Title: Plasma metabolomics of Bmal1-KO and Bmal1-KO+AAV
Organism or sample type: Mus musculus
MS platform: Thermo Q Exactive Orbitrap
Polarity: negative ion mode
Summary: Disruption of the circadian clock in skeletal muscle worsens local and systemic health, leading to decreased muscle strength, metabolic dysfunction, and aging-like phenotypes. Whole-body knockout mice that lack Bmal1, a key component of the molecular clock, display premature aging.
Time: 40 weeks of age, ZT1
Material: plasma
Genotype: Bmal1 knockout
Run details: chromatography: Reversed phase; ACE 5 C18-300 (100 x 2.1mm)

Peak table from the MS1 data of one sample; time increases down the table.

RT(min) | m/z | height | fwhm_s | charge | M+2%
0.97 | 291.600 | 8.1e5 | 1 | - | -
0.97 | 203.104 | 2.4e5 | 3 | - | -
0.97 | 445.136 | 2.3e5 | 2 | - | -
0.97 | 133.081 | 2.0e5 | 3 | - | -
0.97 | 159.114 | 1.3e5 | 3 | - | -
0.97 | 209.029 | 1.3e5 | 3 | - | -
0.97 | 680.050 | 1.1e5 | 4 | - | -
0.97 | 736.225 | 8.5e5 | 3 | 1 | -
0.97 | 658.065 | 3.7e5 | 4 | 1 | -
0.97 | 274.105 | 3.6e5 | 4 | - | -
0.97 | 216.070 | 2.4e5 | 3 | - | -
0.97 | 110.958 | 2.2e5 | 3 | - | -
0.97 | 290.659 | 1.8e5 | 3 | - | -
0.97 | 347.005 | 1.5e5 | 5 | - | -
0.97 | 426.082 | 1.1e5 | 2 | - | -
0.97 | 273.073 | 8.7e5 | 9 | - | -
0.97 | 201.088 | 8.1e5 | 8 | - | -
0.97 | 341.998 | 7.8e5 | 3 | - | -
0.97 | 190.018 | 6.6e5 | 3 | - | -
0.97 | 584.175 | 4.8e5 | 7 | 1 | -
0.97 | 607.128 | 4.5e5 | 3 | - | -
0.97 | 636.084 | 3.7e5 | 3 | - | -
0.97 | 114.055 | 3.1e5 | 9 | - | -
0.97 | 157.098 | 2.5e5 | 7 | - | -
0.97 | 714.243 | 1.8e5 | 2 | - | -
0.98 | 629.109 | 5.5e5 | 3 | - | -
0.98 | 290.560 | 4.9e5 | 3 | - | -
0.98 | 282.029 | 1.2e5 | 3 | - | -
0.98 | 87.031 | 9.7e4 | 3 | - | -
0.98 | 112.040 | 5.6e5 | 3 | - | -
0.98 | 295.091 | 1.3e5 | 2 | - | -
0.98 | 157.014 | 1.2e5 | 2 | - | -
0.98 | 200.953 | 3.5e5 | 4 | - | -
0.98 | 103.003 | 3.2e5 | 4 | - | -
0.98 | 637.090 | 2.2e5 | 2 | - | -
0.98 | 245.077 | 2.1e5 | 4 | - | -
0.98 | 86.024 | 2.0e5 | 3 | - | -
0.98 | 174.988 | 1.5e5 | 4 | - | -
0.99 | 941.209 | 7.2e5 | 8 | - | -
0.99 | 289.068 | 5.2e5 | 8 | - | -
0.99 | 88.036 | 1.6e5 | 2 | - | -
0.99 | 337.050 | 2.7e5 | 3 | - | -
0.99 | 651.096 | 2.0e5 | 3 | - | -
0.99 | 187.072 | 1.7e5 | 3 | - | -
0.99 | 608.130 | 1.5e5 | 2 | - | -
0.99 | 943.201 | 1.3e5 | 3 | - | -
0.99 | 261.073 | 5.1e5 | 8 | - | -
0.99 | 246.061 | 1.9e5 | 4 | - | -
0.99 | 985.170 | 1.1e5 | 2 | - | -
0.99 | 88.036 | 1.1e5 | 1 | - | -
0.99 | 202.091 | 1.1e5 | 2 | - | -
1.00 | 243.018 | 2.4e5 | 3 | - | -
1.00 | 241.047 | 1.6e5 | 2 | - | -
1.00 | 115.040 | 1.4e5 | 7 | - | -
1.00 | 72.897 | 1.4e5 | 4 | - | -
1.00 | 303.084 | 1.3e5 | 1 | - | -
1.00 | 197.807 | 1.3e5 | 2 | - | -
1.00 | 86.024 | 1.5e5 | 5 | - | -
1.00 | 354.992 | 5.8e5 | 4 | - | -
1.01 | 645.087 | 2.4e5 | 4 | - | -
1.01 | 358.030 | 1.1e5 | 2 | - | -
1.01 | 709.053 | 9.9e4 | 1 | - | -
1.01 | 433.017 | 9.1e4 | 4 | - | -
1.01 | 742.205 | 1.9e5 | 2 | - | -
1.01 | 450.112 | 1.7e5 | 2 | - | -
1.01 | 623.131 | 1.6e5 | 3 | - | -
1.01 | 720.222 | 1.4e5 | 3 | - | -
1.01 | 210.007 | 1.1e5 | 1 | - | -
1.01 | 247.094 | 6.7e5 | 8 | - | -
1.01 | 356.992 | 4.4e5 | 4 | - | -
1.01 | 355.995 | 2.0e5 | 4 | - | -
1.01 | 306.088 | 1.8e5 | 1 | - | -
1.01 | 394.009 | 1.2e5 | 2 | - | -
1.01 | 764.182 | 1.0e5 | 1 | - | -
1.02 | 146.082 | 6.9e5 | 3 | - | -
1.02 | 176.993 | 6.4e5 | 4 | - | -
1.02 | 474.169 | 6.4e5 | 3 | 1 | -
1.02 | 254.980 | 3.4e5 | 4 | - | -
1.02 | 299.098 | 2.2e5 | 3 | - | -
1.02 | 178.990 | 2.1e5 | 3 | - | -
1.02 | 291.500 | 1.9e5 | 3 | - | -
1.02 | 667.067 | 1.1e5 | 2 | - | -
1.02 | 210.070 | 1.1e5 | 3 | - | -
1.02 | 307.083 | 6.3e5 | 3 | - | -
1.02 | 226.996 | 3.4e5 | 3 | - | -
1.02 | 98.955 | 2.1e5 | 2 | - | -
1.02 | 354.001 | 1.5e5 | 2 | - | -
1.02 | 142.993 | 1.2e5 | 2 | - | -
1.02 | 228.993 | 1.1e5 | 2 | - | -
1.02 | 247.063 | 7.9e5 | 3 | 1 | -
1.02 | 788.243 | 3.2e5 | 3 | 1 | -
1.02 | 246.066 | 2.2e5 | 2 | - | -
1.02 | 290.655 | 1.9e5 | 4 | - | -
1.02 | 532.130 | 1.1e5 | 1 | - | -
1.02 | 295.091 | 9.8e4 | 4 | - | -
1.03 | 206.102 | 3.1e5 | 2 | - | -
1.03 | 496.153 | 1.4e5 | 2 | - | -
1.03 | 744.279 | 7.2e5 | 3 | 1 | -
1.03 | 766.260 | 6.2e5 | 3 | 1 | -
1.03 | 647.085 | 1.4e5 | 3 | - | -
1.03 | 810.225 | 1.3e5 | 2 | - | -
1.03 | 202.091 | 1.0e5 | 3 | - | -
1.03 | 666.099 | 9.9e4 | 4 | - | -
1.03 | 233.047 | 3.5e5 | 3 | - | -
1.03 | 608.163 | 1.7e5 | 1 | - | -
1.03 | 223.975 | 1.1e5 | 2 | - | -
1.04 | 480.092 | 3.5e5 | 3 | 1 | -
1.04 | 290.666 | 1.9e5 | 3 | - | -
1.04 | 232.046 | 1.3e5 | 4 | - | -
1.04 | 88.036 | 1.1e5 | 2 | - | -
1.04 | 248.115 | 9.4e4 | 2 | - | -
1.04 | 155.046 | 7.7e5 | 3 | - | -
1.04 | 136.991 | 1.2e5 | 4 | - | -
1.04 | 897.248 | 5.8e5 | 7 | 1 | -
1.04 | 267.072 | 4.1e5 | 8 | - | -
1.04 | 140.996 | 3.0e5 | 6 | - | -
1.04 | 100.946 | 1.7e5 | 2 | - | -
1.04 | 913.220 | 1.0e5 | 3 | - | -
1.04 | 229.032 | 9.9e4 | 2 | - | -
1.05 | 607.162 | 7.2e5 | 8 | - | -
1.05 | 98.949 | 3.6e5 | 2 | - | -
1.05 | 942.215 | 2.9e5 | 8 | - | -
1.05 | 935.198 | 2.6e5 | 7 | - | -
1.05 | 629.145 | 2.2e5 | 7 | - | -
1.05 | 979.162 | 1.1e5 | 7 | - | -
1.05 | 79.956 | 2.1e5 | 2 | - | -
1.05 | 391.046 | 1.1e5 | 3 | - | -
1.05 | 187.022 | 1.1e5 | 2 | - | -
1.05 | 285.082 | 1.4e5 | 5 | - | -
1.06 | 411.031 | 4.4e5 | 14 | - | -
1.06 | 163.061 | 3.8e5 | 4 | - | -
1.06 | 102.019 | 1.6e5 | 4 | - | -
1.06 | 89.012 | 1.4e5 | 3 | - | -
1.06 | 957.181 | 2.0e5 | 5 | - | -
1.06 | 174.096 | 1.1e5 | 2 | - | -
1.06 | 291.515 | 1.1e5 | 1 | - | -
1.06 | 197.006 | 1.8e5 | 3 | - | -
1.07 | 488.119 | 4.5e5 | 3 | 1 | -
1.07 | 189.004 | 1.6e5 | 3 | - | -
1.07 | 115.934 | 1.3e5 | 4 | - | -
1.08 | 154.996 | 4.7e5 | 7 | - | -
1.08 | 146.964 | 4.1e5 | 7 | - | -
1.08 | 89.991 | 9.4e4 | 1 | - | -
1.08 | 105.960 | 3.3e5 | 3 | - | -
1.08 | 348.001 | 2.7e5 | 7 | 1 | -
1.08 | 303.084 | 1.4e5 | 5 | - | -
1.08 | 169.904 | 9.7e4 | 4 | - | -
1.09 | 246.061 | 1.9e5 | 3 | - | -
1.09 | 233.936 | 1.2e5 | 3 | - | -
1.09 | 672.104 | 1.0e5 | 3 | - | -
1.09 | 134.894 | 1.0e5 | 2 | - | -
1.09 | 410.977 | 1.1e5 | 5 | - | -
1.09 | 112.937 | 1.0e5 | 2 | - | -
1.09 | 130.998 | 1.0e5 | 3 | - | -
1.09 | 202.926 | 1.0e5 | 4 | - | -
1.10 | 182.997 | 4.8e5 | 2 | - | -
1.10 | 121.029 | 2.2e5 | 27 | - | -
1.10 | 197.022 | 1.8e5 | 3 | - | -
1.10 | 126.953 | 1.8e5 | 2 | - | -
1.10 | 201.135 | 1.3e5 | 2 | - | -
1.10 | 205.035 | 9.8e4 | 3 | - | -
1.10 | 358.031 | 9.4e4 | 5 | - | -
1.10 | 160.842 | 2.2e5 | 6 | - | -
1.11 | 433.015 | 1.5e5 | 7 | - | -
1.11 | 416.985 | 1.2e5 | 3 | - | -
1.11 | 130.062 | 1.1e5 | 7 | - | -
1.11 | 352.025 | 9.5e4 | 5 | - | -
1.11 | 394.009 | 1.3e5 | 3 | - | -
1.11 | 373.021 | 1.2e5 | 6 | - | -
1.11 | 320.066 | 9.2e4 | 3 | - | -
1.12 | 126.020 | 5.8e5 | 7 | - | -
1.12 | 321.063 | 3.8e5 | 3 | - | -
1.12 | 337.024 | 1.7e5 | 2 | - | -
1.12 | 229.048 | 2.5e5 | 3 | - | -
1.12 | 72.992 | 1.3e5 | 2 | - | -
1.12 | 450.964 | 1.2e5 | 6 | - | -
1.12 | 201.988 | 1.4e5 | 4 | - | -
1.13 | 239.077 | 2.4e5 | 3 | - | -
1.13 | 308.991 | 1.9e5 | 2 | - | -
1.13 | 135.018 | 6.2e5 | 5 | - | -
1.13 | 275.021 | 3.7e5 | 3 | 1 | -
1.13 | 72.992 | 1.7e5 | 5 | - | -
1.13 | 485.042 | 1.5e5 | 3 | - | -
1.13 | 150.023 | 1.1e5 | 3 | - | -
1.13 | 507.023 | 1.0e5 | 2 | - | -
1.14 | 248.932 | 1.2e5 | 3 | - | -
1.14 | 274.026 | 1.1e5 | 2 | - | -
1.14 | 469.068 | 7.3e5 | 3 | 1 | 6
1.14 | 199.805 | 1.6e5 | 3 | - | -
1.14 | 252.962 | 9.8e4 | 2 | - | -
1.14 | 244.991 | 9.6e4 | 3 | - | -
1.14 | 71.013 | 7.1e5 | 5 | - | -
1.14 | 212.954 | 7.0e5 | 3 | 1 | 36
1.14 | 289.018 | 6.7e5 | 3 | 1 | -
1.14 | 491.050 | 3.7e5 | 3 | 1 | -
1.14 | 222.984 | 3.2e5 | 3 | 1 | -
1.14 | 195.811 | 2.4e5 | 3 | - | -
1.14 | 187.109 | 1.5e5 | 3 | - | -
1.14 | 513.031 | 1.4e5 | 3 | - | -
1.14 | 310.999 | 1.4e5 | 2 | - | -
1.14 | 280.943 | 9.5e4 | 3 | - | -
1.15 | 201.001 | 3.6e5 | 3 | - | -
1.15 | 197.807 | 3.2e5 | 3 | - | -
1.15 | 386.033 | 2.8e5 | 4 | 1 | -
1.15 | 270.913 | 1.8e5 | 3 | - | -
1.15 | 272.911 | 1.2e5 | 3 | - | -
1.16 | 214.033 | 1.0e5 | 3 | - | -
1.16 | 152.995 | 1.0e5 | 3 | - | -
1.17 | 204.004 | 2.4e5 | 3 | - | -
1.18 | 175.025 | 4.8e5 | 4 | - | -
1.18 | 254.032 | 1.1e5 | 3 | - | -
1.18 | 172.073 | 5.0e5 | 3 | 1 | -
1.19 | 149.045 | 5.7e5 | 3 | 1 | 7
1.19 | 154.919 | 2.0e5 | 6 | - | -
1.19 | 160.025 | 1.8e5 | 3 | - | -
1.19 | 452.119 | 1.4e5 | 3 | - | -
1.19 | 218.033 | 2.4e5 | 4 | 1 | -
1.19 | 247.093 | 1.8e5 | 3 | - | -
1.19 | 252.046 | 1.6e5 | 4 | - | -
1.19 | 173.009 | 1.6e5 | 3 | - | -
1.19 | 114.020 | 1.4e5 | 2 | - | -
1.19 | 154.062 | 1.3e5 | 3 | - | -
1.19 | 128.959 | 1.0e5 | 8 | - | -
1.19 | 222.008 | 2.8e5 | 4 | - | -
1.20 | 204.984 | 4.1e5 | 3 | - | -
1.20 | 261.109 | 1.7e5 | 4 | - | -
1.20 | 134.894 | 1.1e5 | 5 | - | -
1.20 | 202.036 | 9.2e4 | 2 | - | -
1.20 | 89.991 | 9.2e4 | 7 | - | -
1.20 | 157.025 | 6.1e5 | 3 | 1 | -
1.20 | 98.007 | 4.8e5 | 3 | - | -
1.20 | 520.171 | 3.0e5 | 3 | 1 | 12
1.20 | 564.135 | 3.0e5 | 3 | 1 | 7
1.20 | 214.065 | 2.8e5 | 3 | - | -
1.20 | 305.098 | 2.4e5 | 8 | - | -
1.20 | 174.030 | 2.1e5 | 3 | - | -
1.20 | 345.994 | 1.9e5 | 2 | - | -
1.20 | 155.046 | 1.1e5 | 4 | - | -
1.20 | 493.146 | 1.1e5 | 2 | 1 | 54
1.20 | 401.955 | 1.1e5 | 4 | - | -
1.20 | 176.028 | 9.8e4 | 3 | - | -
1.20 | 226.966 | 6.8e5 | 3 | 1 | 34
1.20 | 542.153 | 6.8e5 | 3 | 1 | 9
1.20 | 457.169 | 3.6e5 | 2 | 1 | 11
1.20 | 127.014 | 3.0e5 | 3 | - | -
1.20 | 168.981 | 2.4e5 | 3 | - | -
1.20 | 182.976 | 2.4e5 | 2 | - | -
1.20 | 318.075 | 2.2e5 | 3 | - | -
1.20 | 209.000 | 1.9e5 | 3 | - | -
1.20 | 364.055 | 1.6e5 | 3 | - | -
1.20 | 206.981 | 1.2e5 | 3 | - | -
1.20 | 326.047 | 1.2e5 | 3 | - | -
1.20 | 193.005 | 1.1e5 | 3 | - | -
1.20 | 296.134 | 1.0e5 | 3 | - | -
1.20 | 310.065 | 1.0e5 | 2 | - | -
1.21 | 296.068 | 5.5e5 | 3 | 1 | -
1.21 | 236.995 | 4.3e5 | 3 | - | -
1.21 | 197.022 | 3.0e5 | 3 | - | -
1.21 | 354.028 | 1.6e5 | 3 | - | -
1.21 | 199.019 | 1.1e5 | 3 | - | -
1.21 | 248.960 | 2.8e5 | 3 | - | -
1.21 | 226.978 | 4.9e5 | 2 | - | -
1.21 | 277.054 | 1.5e5 | 2 | - | -
1.22 | 218.066 | 1.6e5 | 3 | - | -
1.22 | 275.038 | 1.5e5 | 2 | - | -
1.22 | 220.939 | 1.8e5 | 7 | - | -
1.22 | 348.123 | 1.1e5 | 2 | - | -
1.23 | 299.098 | 1.1e5 | 3 | - | -
1.23 | 176.993 | 6.6e5 | 3 | 1 | 33
1.23 | 187.022 | 3.9e5 | 3 | - | -
1.23 | 164.927 | 1.3e5 | 9 | - | -
1.23 | 174.956 | 2.4e5 | 4 | - | -
1.23 | 168.963 | 1.4e5 | 2 | - | -
1.23 | 189.982 | 1.1e5 | 3 | - | -
1.23 | 178.978 | 9.9e4 | 3 | - | -
1.24 | 236.059 | 1.3e5 | 3 | - | -
1.24 | 164.947 | 1.2e5 | 4 | - | -
1.25 | 159.030 | 1.8e5 | 4 | - | -
1.25 | 210.842 | 8.6e5 | 1 | - | -
1.25 | 208.845 | 6.1e5 | 1 | - | -
1.25 | 96.922 | 5.8e5 | 1 | - | -
1.25 | 200.965 | 4.7e5 | 11 | 1 | -
1.25 | 170.944 | 3.6e5 | 7 | - | -
1.25 | 160.915 | 3.6e5 | 1 | - | -
1.25 | 224.955 | 3.4e5 | 3 | - | -
1.25 | 108.902 | 3.3e5 | 1 | - | -
1.25 | 180.973 | 3.0e5 | 7 | - | -
1.25 | 220.871 | 3.0e5 | 1 | - | -
1.25 | 162.912 | 2.4e5 | 1 | - | -
1.25 | 228.902 | 2.3e5 | 1 | - | -
1.25 | 162.839 | 2.3e5 | 4 | - | -
1.25 | 181.966 | 2.0e5 | 1 | - | -
1.25 | 238.932 | 2.0e5 | 8 | - | -
1.25 | 230.899 | 1.5e5 | 1 | - | -
1.25 | 450.964 | 1.5e5 | 1 | - | -
1.25 | 213.017 | 1.4e5 | 1 | - | -
1.25 | 472.945 | 1.4e5 | 1 | - | -
1.25 | 226.065 | 1.2e5 | 9 | 1 | -
1.25 | 172.941 | 1.1e5 | 4 | - | -
1.25 | 226.952 | 1.1e5 | 2 | - | -
1.25 | 240.928 | 1.0e5 | 3 | - | -
1.25 | 306.918 | 9.6e4 | 1 | - | -
1.25 | 416.985 | 9.3e4 | 1 | - | -
1.25 | 298.886 | 9.2e4 | 1 | - | -
1.25 | 204.970 | 1.2e5 | 4 | - | -
1.25 | 195.811 | 1.1e5 | 2 | - | -
1.26 | 202.972 | 3.6e5 | 4 | - | -
1.26 | 213.001 | 1.3e5 | 3 | - | -
1.26 | 222.997 | 1.2e5 | 1 | - | -
1.26 | 353.010 | 2.3e5 | 6 | 1 | -
1.26 | 212.968 | 2.2e5 | 2 | - | -
1.26 | 252.018 | 2.0e5 | 4 | 1 | -
1.26 | 224.999 | 1.9e5 | 1 | - | -
1.26 | 197.807 | 1.6e5 | 2 | - | -
1.26 | 162.957 | 2.0e5 | 1 | - | -
1.26 | 231.048 | 1.4e5 | 1 | - | -
1.26 | 204.941 | 1.1e5 | 1 | - | -
1.26 | 218.982 | 1.0e5 | 1 | - | -
1.26 | 249.061 | 9.2e4 | 4 | - | -
1.27 | 258.996 | 4.1e5 | 1 | - | -
1.27 | 117.019 | 3.1e5 | 3 | - | -
1.27 | 203.067 | 2.8e5 | 2 | - | -
1.27 | 326.983 | 1.1e5 | 2 | - | -
1.27 | 254.981 | 9.6e4 | 2 | - | -
1.27 | 267.023 | 4.3e5 | 2 | - | -
1.27 | 369.005 | 3.3e5 | 8 | 1 | 20
1.27 | 96.969 | 1.4e5 | 12 | - | -
1.27 | 260.993 | 1.3e5 | 1 | - | -
1.27 | 164.954 | 1.0e5 | 1 | - | -
1.27 | 277.073 | 1.0e5 | 1 | - | -
1.27 | 387.151 | 9.3e4 | 1 | - | -
1.27 | 169.061 | 2.8e5 | 3 | - | -
1.27 | 173.994 | 1.4e5 | 1 | - | -
1.27 | 161.009 | 9.5e4 | 2 | - | -
1.27 | 503.050 | 9.3e4 | 3 | - | -
1.28 | 208.973 | 3.7e5 | 4 | - | -
1.28 | 173.056 | 3.3e5 | 2 | - | -
1.28 | 235.038 | 1.6e5 | 5 | - | -
1.28 | 241.980 | 1.3e5 | 2 | - | -
1.28 | 171.077 | 1.0e5 | 2 | - | -
1.28 | 229.051 | 9.5e4 | 2 | - | -
1.28 | 174.088 | 4.8e5 | 3 | - | -
1.28 | 381.039 | 2.7e5 | 5 | - | -
1.28 | 125.001 | 8.3e5 | 5 | - | -
1.28 | 116.983 | 2.1e5 | 1 | - | -
1.28 | 425.031 | 1.7e5 | 1 | - | -
1.28 | 309.020 | 1.6e5 | 2 | - | -
1.29 | 158.046 | 2.2e5 | 2 | - | -
1.29 | 74.024 | 6.7e5 | 4 | - | -
1.29 | 287.038 | 6.0e5 | 2 | - | -
1.29 | 258.096 | 4.7e5 | 3 | - | -
1.29 | 197.006 | 3.3e5 | 5 | - | -
1.29 | 121.014 | 2.6e5 | 1 | - | -
1.29 | 313.050 | 8.0e5 | 7 | - | -
1.29 | 113.024 | 6.7e5 | 6 | - | -
1.29 | 105.019 | 2.3e5 | 1 | - | -
1.29 | 489.096 | 1.1e5 | 1 | - | -
1.30 | 177.040 | 4.0e5 | 3 | - | -
1.30 | 193.035 | 1.9e5 | 1 | - | -
1.30 | 71.013 | 7.1e5 | 3 | - | -
1.30 | 149.009 | 5.4e5 | 4 | - | -
1.30 | 221.012 | 3.9e5 | 4 | - | -
1.30 | 126.998 | 3.9e5 | 3 | - | -
1.30 | 251.077 | 1.1e5 | 2 | - | -
1.30 | 269.025 | 7.0e5 | 14 | - | -
1.30 | 343.028 | 1.9e5 | 3 | - | -
1.31 | 270.091 | 4.3e5 | 6 | - | -
1.31 | 88.040 | 2.1e5 | 1 | - | -
1.31 | 180.059 | 2.0e5 | 4 | - | -
1.31 | 481.068 | 1.9e5 | 2 | - | -
1.31 | 253.092 | 9.8e4 | 3 | - | -
1.31 | 173.009 | 4.0e5 | 5 | - | -
1.31 | 323.007 | 2.2e5 | 1 | - | -
1.31 | 232.974 | 3.6e5 | 6 | - | -
1.31 | 188.092 | 3.0e5 | 2 | - | -
1.31 | 218.015 | 9.4e4 | 4 | - | -
1.32 | 135.030 | 2.5e5 | 5 | - | -
1.32 | 375.021 | 9.5e4 | 1 | - | -
1.32 | 231.967 | 2.1e5 | 4 | - | -
1.32 | 503.050 | 1.9e5 | 1 | - | -
1.32 | 307.035 | 4.8e5 | 7 | - | -
1.32 | 314.053 | 9.3e4 | 3 | - | -
1.33 | 89.096 | 6.0e5 | 1 | - | -
1.33 | 203.014 | 6.8e5 | 12 | - | -
1.33 | 88.953 | 5.9e5 | 3 | - | -
1.33 | 263.008 | 3.7e5 | 13 | - | -
1.34 | 221.077 | 7.2e5 | 2 | - | -
1.34 | 258.031 | 2.2e5 | 4 | - | -
1.34 | 217.119 | 2.0e5 | 2 | - | -
1.34 | 247.030 | 1.7e5 | 6 | - | -
1.34 | 191.019 | 1.4e5 | 1 | - | -
1.35 | 167.023 | 1.6e5 | 2 | - | -
1.35 | 189.046 | 1.3e5 | 5 | - | -
1.35 | 210.044 | 1.6e5 | 2 | - | -
1.35 | 195.029 | 1.5e5 | 2 | - | -
1.35 | 246.005 | 2.0e5 | 2 | - | -
1.35 | 219.991 | 1.9e5 | 2 | - | -
1.35 | 189.004 | 1.6e5 | 1 | - | -
1.35 | 281.026 | 1.3e5 | 3 | - | -
1.36 | 303.131 | 2.8e5 | 2 | - | -
